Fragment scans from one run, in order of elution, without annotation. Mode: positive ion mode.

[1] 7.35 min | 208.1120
high, > 40 %: 84.960, 143.997, 120.081 | mid, 10–40 %: 208.113, 102.971, 125.986, 120.981 | low, ≤ 10 %: 167.013, 162.007

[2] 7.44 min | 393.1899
high, > 40 %: 393.194 | mid, 10–40 %: 315.158, 375.181, 357.169, 329.176, 358.171, 269.153, 343.152, 255.137, 81.071

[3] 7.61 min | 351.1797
high, > 40 %: 351.178 | mid, 10–40 %: 273.149, 333.171, 287.165, 305.175, 255.139, 319.153 | low, ≤ 10 %: 213.128, 301.143, 145.101

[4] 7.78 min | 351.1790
high, > 40 %: 351.179 | mid, 10–40 %: 273.149, 255.138, 333.170, 291.160, 301.143, 315.159, 157.102 | low, ≤ 10 %: 245.154, 319.152

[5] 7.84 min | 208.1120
high, > 40 %: 84.960, 143.997 | mid, 10–40 %: 208.112, 102.971, 125.986, 120.981, 167.013 | low, ≤ 10 %: 162.007, 120.081

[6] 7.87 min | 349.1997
high, > 40 %: 349.199 | mid, 10–40 %: 331.156, 271.132, 331.184 | low, ≤ 10 %: 313.180, 229.123, 271.169, 119.086, 285.185, 243.138

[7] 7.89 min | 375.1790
high, > 40 %: 375.179 | low, ≤ 10 %: 357.170, 343.154, 315.158, 357.207, 343.116, 297.147, 269.154, 359.030, 331.152

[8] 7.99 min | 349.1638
high, > 40 %: 349.162 | mid, 10–40 %: 313.180, 331.189, 285.186, 331.154, 303.159, 317.138, 243.139, 215.107, 271.133

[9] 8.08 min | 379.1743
high, > 40 %: 379.173 | mid, 10–40 %: 347.147, 301.143, 283.133, 361.201, 301.180, 361.164, 287.129, 241.123, 303.155

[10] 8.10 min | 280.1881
high, > 40 %: 280.186 | mid, 10–40 %: 149.024, 217.122, 150.027, 245.117 | low, ≤ 10 %: 263.129, 199.112, 262.180, 262.154, 234.156

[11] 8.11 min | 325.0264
high, > 40 %: 297.032, 315.042 | mid, 10–40 %: 167.005, 320.048, 299.011, 317.022, 325.027 | low, ≤ 10 %: 293.138, 148.994, 279.022

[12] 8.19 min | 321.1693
high, > 40 %: 321.168 | mid, 10–40 %: 243.138, 261.149, 303.159, 275.165, 215.143, 257.154, 285.150, 187.112, 161.060

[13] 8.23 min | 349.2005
high, > 40 %: 349.200 | mid, 10–40 %: 313.180, 331.190, 285.186, 303.196, 229.123, 317.138 | low, ≤ 10 %: 243.139, 159.117, 211.112

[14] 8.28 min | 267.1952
high, > 40 %: 95.086, 109.102, 267.194 | mid, 10–40 %: 123.081, 121.101, 125.096, 107.086, 249.150, 221.153, 81.071

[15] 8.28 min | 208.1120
high, > 40 %: 208.112, 84.960, 143.997 | mid, 10–40 %: 102.971, 125.986, 120.981, 167.013 | low, ≤ 10 %: 162.007

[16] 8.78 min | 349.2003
high, > 40 %: 349.199, 331.190 | mid, 10–40 %: 313.180, 285.185, 155.107, 271.169, 159.117, 113.096 | low, ≤ 10 %: 303.194, 225.163

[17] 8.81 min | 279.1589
high, > 40 %: 149.024 | mid, 10–40 %: 219.138, 113.060, 173.133, 201.128, 247.134, 233.154, 119.086 | low, ≤ 10 %: 261.149, 219.058

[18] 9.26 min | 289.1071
high, > 40 %: 271.097 | mid, 10–40 %: 229.050, 289.107

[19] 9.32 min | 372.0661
high, > 40 %: 98.985 | mid, 10–40 %: 174.992, 251.000 | low, ≤ 10 %: 327.010, 283.263, 116.995

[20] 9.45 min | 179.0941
high, > 40 %: 151.063, 134.060 | mid, 10–40 %: 179.094 | low, ≤ 10 %: 150.055, 107.073, 164.071, 134.096

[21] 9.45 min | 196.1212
high, > 40 %: 196.124 | mid, 10–40 %: 168.092, 181.100, 167.090 | low, ≤ 10 %: 153.068, 152.067, 180.098, 136.066

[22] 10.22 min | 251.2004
high, > 40 %: 167.086, 223.075, 195.081 | mid, 10–40 %: 178.078, 233.060, 179.086, 205.063 | low, ≤ 10 %: 165.070, 181.065, 153.070

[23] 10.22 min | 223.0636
high, > 40 %: 167.086, 195.081 | mid, 10–40 %: 178.078, 181.065 | low, ≤ 10 %: 165.070, 152.062, 177.070, 153.070, 194.073, 105.034

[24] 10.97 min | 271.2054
high, > 40 %: 271.205 | mid, 10–40 %: 187.112 | low, ≤ 10 %: 215.143, 109.102, 159.117, 201.127, 243.173, 163.111, 159.080, 95.086

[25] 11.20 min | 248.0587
high, > 40 %: 225.043 | mid, 10–40 %: 227.023, 108.081 | low, ≤ 10 %: 192.140

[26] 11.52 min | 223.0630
high, > 40 %: 223.064 | mid, 10–40 %: 112.967, 165.819

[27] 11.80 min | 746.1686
high, > 40 %: 91.058, 299.062, 167.056, 420.994, 239.095, 491.055, 301.059 | mid, 10–40 %: 300.063, 418.996, 149.045

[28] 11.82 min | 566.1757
high, > 40 %: 282.279, 310.310 | mid, 10–40 %: 281.295, 309.327, 299.306, 327.337, 299.062, 223.064 | low, ≤ 10 %: 311.314, 283.282

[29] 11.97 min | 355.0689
high, > 40 %: 91.058, 355.070, 285.010 | mid, 10–40 %: 303.021, 268.979, 114.073 | low, ≤ 10 %: 103.076, 315.837, 345.105

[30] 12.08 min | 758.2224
high, > 40 %: 299.062, 167.056, 91.058, 359.029 | mid, 10–40 %: 239.094, 149.045, 344.977, 225.043, 355.070, 281.052

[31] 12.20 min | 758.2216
high, > 40 %: 299.062, 91.058, 359.029 | mid, 10–40 %: 167.056, 239.095, 225.043, 344.976, 149.045, 415.037, 281.052

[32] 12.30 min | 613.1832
high, > 40 %: 299.062, 300.062, 356.071 | mid, 10–40 %: 355.070, 225.043, 223.064, 91.058, 226.043, 224.064, 298.083

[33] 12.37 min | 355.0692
high, > 40 %: 91.058, 355.070, 285.010 | mid, 10–40 %: 268.977, 114.074, 303.019 | low, ≤ 10 %: 280.907, 83.086, 75.931, 251.917

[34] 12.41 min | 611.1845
high, > 40 %: 356.071, 91.058, 355.070, 239.095 | mid, 10–40 %: 285.010, 299.061, 286.011, 300.062, 167.056, 240.095

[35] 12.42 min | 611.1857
high, > 40 %: 356.071, 91.058, 355.070, 285.010, 239.095, 299.062 | mid, 10–40 %: 286.010, 240.095, 300.062, 167.055

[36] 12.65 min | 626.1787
high, > 40 %: 369.086, 299.062, 91.058, 295.067, 355.070 | mid, 10–40 %: 285.010, 225.043, 223.064, 268.979, 371.101

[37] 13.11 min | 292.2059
high, > 40 %: 292.206 | mid, 10–40 %: 246.885, 228.878, 286.884, 202.900, 268.872, 201.888 | low, ≤ 10 %: 219.899, 167.886, 218.894

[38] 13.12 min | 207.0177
high, > 40 %: 115.964, 133.975 | mid, 10–40 %: 156.991, 184.002 | low, ≤ 10 %: 116.972, 165.991, 165.113, 207.017, 190.097, 148.087

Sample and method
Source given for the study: environmental samples
Instrument: Q Exactive
Preparation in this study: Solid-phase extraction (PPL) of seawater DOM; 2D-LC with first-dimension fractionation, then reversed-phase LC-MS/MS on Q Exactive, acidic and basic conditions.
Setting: surface seawater, pier
Method: acidic mobile phase
Material: seawater dissolved organic matter
Data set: 2D-DOM I
Accession: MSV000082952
